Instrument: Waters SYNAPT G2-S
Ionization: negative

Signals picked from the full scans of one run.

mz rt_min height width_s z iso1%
415.227 6.42 7.5e3 17 - -
427.154 6.42 6.7e3 25 - -
405.170 6.42 4.1e3 21 - -
271.118 6.42 3.8e3 21 - -
359.166 6.42 3.4e3 21 - -
531.270 6.42 3.3e3 29 - -
276.125 6.42 2.9e3 21 - -
286.141 6.42 2.5e3 29 - -
257.137 6.42 2.5e3 24 - -
343.135 6.48 2.0e5 12 - -
175.024 6.48 4.4e4 29 1 7
167.107 6.48 3.5e4 12 1 9
411.121 6.48 3.0e4 22 - -
366.096 6.48 2.9e4 12 - -
113.024 6.48 2.9e4 29 1 5
183.101 6.48 1.9e4 17 - -
825.373 6.48 1.9e4 17 - -
511.280 6.48 1.6e4 17 - -
847.353 6.48 9.2e3 17 - -
497.230 6.48 6.4e3 21 - -
269.137 6.48 5.7e3 17 - -
377.212 6.48 4.0e3 21 - -
845.339 6.48 3.3e3 17 - -
385.163 6.56 1.7e5 17 1 18
433.201 6.56 9.8e4 12 1 19
629.342 6.56 4.1e4 25 - -
479.220 6.56 4.0e4 17 1 28
429.169 6.56 3.7e4 13 1 20
455.182 6.56 1.2e4 25 1 19
439.190 6.56 1.1e4 17 - -
225.111 6.56 9.0e3 17 - -
581.249 6.56 5.2e3 25 - -
451.151 6.56 5.0e3 34 - -
403.191 6.56 4.9e3 33 1 22
417.170 6.56 4.6e3 22 - -
331.135 6.56 4.3e3 25 - -
485.230 6.56 4.2e3 25 - -
463.246 6.56 4.2e3 20 - -
373.181 6.56 3.4e3 29 - -
411.196 6.62 7.7e4 17 1 21
523.245 6.62 6.7e4 13 1 27
429.206 6.62 6.0e4 17 1 21
509.266 6.62 4.3e4 17 1 27
443.185 6.62 2.3e4 17 1 34
464.293 6.62 2.0e4 24 - -
505.255 6.62 1.4e4 20 1 23
643.357 6.62 1.3e4 20 - -
413.175 6.62 1.2e4 33 1 25
479.182 6.62 7.6e3 17 - -
640.320 6.62 7.4e3 24 1 36
507.213 6.62 4.9e3 12 - -
369.168 6.62 4.7e3 17 - -
497.191 6.62 4.3e3 29 - -
350.159 6.62 4.1e3 17 - -
314.139 6.62 3.7e3 29 - -
365.118 6.62 3.4e3 20 - -
387.233 6.62 3.0e3 29 - -
313.161 6.62 2.9e3 37 - -
477.206 6.62 2.8e3 49 - -
577.251 6.62 2.4e3 20 - -
305.156 6.70 2.0e5 33 - -
622.310 6.70 5.0e4 17 - -
329.156 6.70 3.3e4 24 1 18
300.124 6.70 2.0e4 12 - -
467.184 6.70 1.5e4 20 - -
391.191 6.70 1.1e4 36 1 25
529.256 6.70 8.9e3 29 1 32
201.112 6.70 7.5e3 24 - -
567.269 6.70 7.4e3 16 1 39
363.161 6.70 4.9e3 16 - -
566.294 6.70 4.8e3 29 - -
483.177 6.70 4.7e3 16 - -
387.196 6.70 3.8e3 16 - -
215.127 6.70 3.8e3 16 - -
419.185 6.70 3.2e3 29 - -
581.284 6.70 2.6e3 41 - -
397.141 6.70 2.6e3 20 - -
526.238 6.76 8.7e4 20 1 28
227.127 6.76 1.7e4 17 - -
193.034 6.76 1.1e4 34 1 8
441.168 6.76 8.6e3 29 - -
532.303 6.76 6.8e3 34 - -
583.301 6.76 6.7e3 46 - -
405.206 6.76 5.6e3 20 - -
391.227 6.76 2.8e3 17 - -
315.177 6.76 2.6e3 20 - -
435.216 6.82 1.4e5 16 1 19
481.199 6.82 9.9e4 16 1 22
427.190 6.82 2.4e4 20 1 21
457.198 6.82 2.1e4 16 1 17
413.211 6.82 1.9e4 33 1 26
592.336 6.82 1.4e4 16 - -
467.256 6.82 1.1e4 17 - -
459.215 6.82 8.2e3 37 1 21
271.152 6.82 6.7e3 24 - -
169.122 6.82 6.0e3 20 - -
232.057 6.82 5.3e3 29 2 27
445.200 6.82 4.8e3 20 1 20
515.276 6.82 3.8e3 29 - -
451.188 6.82 2.5e3 20 - -
